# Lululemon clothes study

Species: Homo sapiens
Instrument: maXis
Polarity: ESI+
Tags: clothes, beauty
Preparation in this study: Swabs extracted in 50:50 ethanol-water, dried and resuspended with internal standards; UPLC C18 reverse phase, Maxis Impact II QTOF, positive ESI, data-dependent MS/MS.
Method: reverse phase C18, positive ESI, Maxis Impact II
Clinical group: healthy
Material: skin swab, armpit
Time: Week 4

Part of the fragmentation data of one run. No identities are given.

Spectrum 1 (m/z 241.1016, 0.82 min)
85.1064 : 38;
121.1030 : 32;
166.0775 : 23;
167.1160 : 26;
179.0135 : 19;
191.0338 : 31;
208.0264 : 38;
222.1072 : 23;
223.0490 : 20;
241.1052 : 100

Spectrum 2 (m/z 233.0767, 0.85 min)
132.0999 : 16;
148.0718 : 11;
187.1517 : 14;
197.0056 : 11;
198.0832 : 18;
207.0053 : 12;
208.9634 : 13;
217.1133 : 12;
223.1111 : 15;
233.0787 : 100

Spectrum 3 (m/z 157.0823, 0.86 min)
99.0341 : 18;
102.9747 : 13;
104.8545 : 12;
106.9613 : 22;
112.0753 : 17;
127.8386 : 7;
136.9339 : 18;
137.0249 : 19;
141.0519 : 10;
157.0820 : 100

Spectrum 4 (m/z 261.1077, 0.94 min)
86.0956 : 22;
113.9913 : 22;
128.0683 : 23;
129.0686 : 31;
199.0652 : 27;
218.0651 : 24;
237.0009 : 23;
243.1333 : 55;
259.0917 : 22;
261.1083 : 100

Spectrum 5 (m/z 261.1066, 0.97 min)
86.0957 : 34;
113.0612 : 21;
130.0506 : 25;
149.1012 : 26;
166.9228 : 21;
208.1411 : 23;
221.0694 : 23;
226.1227 : 23;
243.1332 : 100;
245.0457 : 21

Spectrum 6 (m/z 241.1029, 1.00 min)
121.1008 : 25;
136.0477 : 25;
147.0222 : 15;
167.1031 : 24;
175.0180 : 21;
179.0641 : 24;
181.1220 : 18;
196.9919 : 17;
224.9326 : 14;
241.1021 : 100

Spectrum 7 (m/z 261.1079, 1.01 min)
114.0936 : 26;
132.1001 : 36;
147.0729 : 27;
167.0477 : 23;
182.9382 : 25;
191.1356 : 23;
198.1217 : 25;
221.0606 : 23;
226.1152 : 34;
261.1085 : 100

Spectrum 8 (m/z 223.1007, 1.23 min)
86.0992 : 26;
120.0798 : 32;
131.9737 : 30;
166.0862 : 100;
169.0516 : 25;
177.1070 : 25;
178.1053 : 23;
187.0301 : 23;
195.0172 : 22;
205.1203 : 34

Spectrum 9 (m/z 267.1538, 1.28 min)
140.9998 : 23;
203.1034 : 20;
216.1372 : 16;
221.0749 : 20;
229.1178 : 28;
231.0602 : 14;
239.0809 : 16;
249.0880 : 18;
254.9221 : 16;
267.1556 : 100

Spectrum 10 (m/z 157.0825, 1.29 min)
97.0718 : 10;
138.9897 : 8;
157.0831 : 100

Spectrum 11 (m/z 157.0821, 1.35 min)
90.9766 : 11;
99.0480 : 20;
157.0856 : 100

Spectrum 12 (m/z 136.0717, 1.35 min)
117.0889 : 23;
136.0733 : 100

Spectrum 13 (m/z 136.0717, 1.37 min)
127.0766 : 17;
136.0740 : 100

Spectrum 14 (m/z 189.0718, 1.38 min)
118.0655 : 36;
142.0655 : 55;
143.1064 : 25;
143.9858 : 27;
144.0794 : 30;
145.0895 : 32;
146.0600 : 100;
157.0366 : 26;
170.0588 : 26;
189.0746 : 100

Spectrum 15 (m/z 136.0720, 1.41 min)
93.0684 : 25;
107.0911 : 28;
124.0483 : 27;
136.0704 : 100

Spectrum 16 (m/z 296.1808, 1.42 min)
113.1023 : 9;
116.0675 : 8;
120.0727 : 8;
183.0533 : 7;
183.0997 : 100;
184.1069 : 19;
185.1506 : 8;
186.0948 : 9;
258.1087 : 10;
258.9733 : 7

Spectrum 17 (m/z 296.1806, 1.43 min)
85.0878 : 6;
183.0987 : 100;
184.1048 : 14;
201.0990 : 6;
207.1764 : 7;
217.0721 : 7;
251.1082 : 6;
267.1185 : 6;
279.1206 : 8;
279.1439 : 6

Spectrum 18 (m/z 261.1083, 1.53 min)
97.1052 : 37;
102.9685 : 30;
132.1049 : 65;
198.1137 : 31;
214.0924 : 36;
234.0636 : 32;
235.0975 : 34;
244.1177 : 42;
245.0709 : 35;
261.1087 : 100

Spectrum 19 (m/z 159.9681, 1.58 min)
84.9427 : 21;
84.9611 : 20;
97.0640 : 45;
99.0676 : 20;
115.9643 : 25;
117.0434 : 25;
131.9716 : 26;
141.0936 : 100;
141.9576 : 27;
143.9974 : 25

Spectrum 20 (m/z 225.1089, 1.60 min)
76.0418 : 35;
86.1030 : 29;
96.0875 : 28;
115.9772 : 25;
159.9747 : 29;
162.0262 : 23;
162.0297 : 30;
178.0710 : 25;
179.0503 : 23;
225.1117 : 100

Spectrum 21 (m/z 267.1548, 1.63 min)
109.0286 : 24;
125.0616 : 25;
160.1283 : 26;
183.0966 : 26;
222.9471 : 28;
227.0305 : 28;
231.0570 : 26;
249.1449 : 24;
250.1528 : 24;
267.1562 : 100

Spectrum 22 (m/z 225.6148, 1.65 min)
85.0270 : 35;
103.0736 : 71;
105.0339 : 42;
140.1095 : 41;
144.0833 : 36;
160.9837 : 33;
162.0247 : 100;
163.0165 : 33;
189.1276 : 40;
213.1173 : 47

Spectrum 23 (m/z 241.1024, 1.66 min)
153.1278 : 18;
181.0841 : 17;
183.0968 : 17;
203.9157 : 17;
217.0338 : 18;
217.0719 : 18;
223.1969 : 18;
225.1439 : 17;
230.1376 : 17;
241.1040 : 100

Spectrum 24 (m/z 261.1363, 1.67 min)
113.0640 : 35;
132.1055 : 25;
144.0859 : 31;
159.0919 : 38;
161.0142 : 25;
221.0305 : 25;
227.1086 : 26;
245.0639 : 28;
245.0906 : 100;
246.1000 : 24

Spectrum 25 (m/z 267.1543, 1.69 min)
111.0782 : 42;
183.1023 : 41;
195.0872 : 44;
200.0387 : 52;
214.9153 : 39;
215.1373 : 39;
245.0766 : 48;
245.0984 : 44;
256.9741 : 45;
267.1540 : 100

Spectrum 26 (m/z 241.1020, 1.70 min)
104.0709 : 17;
109.0662 : 21;
140.0933 : 15;
181.0561 : 31;
181.0865 : 16;
182.0905 : 20;
215.0672 : 18;
222.1454 : 18;
223.0754 : 19;
241.1046 : 100

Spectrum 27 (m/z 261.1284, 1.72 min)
95.0869 : 9;
186.0298 : 11;
199.0602 : 10;
201.0203 : 9;
217.0725 : 10;
238.0049 : 10;
243.0533 : 11;
245.0659 : 10;
254.1219 : 10;
261.1306 : 100

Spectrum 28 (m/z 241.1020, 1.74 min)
143.1101 : 19;
163.0780 : 24;
176.0653 : 24;
181.0843 : 21;
189.0898 : 24;
207.1367 : 21;
218.0477 : 21;
224.9712 : 22;
225.0310 : 22;
241.1022 : 100

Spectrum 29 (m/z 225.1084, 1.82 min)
85.0510 : 24;
95.0828 : 18;
99.0419 : 28;
151.0354 : 24;
165.0545 : 33;
166.0461 : 29;
167.1334 : 27;
181.1160 : 30;
188.0502 : 20;
225.1107 : 100

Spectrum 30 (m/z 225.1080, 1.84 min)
130.0501 : 22;
141.9615 : 29;
151.0331 : 19;
160.9915 : 25;
181.1618 : 22;
185.9589 : 23;
206.0773 : 25;
207.1393 : 23;
208.1092 : 43;
225.1090 : 100
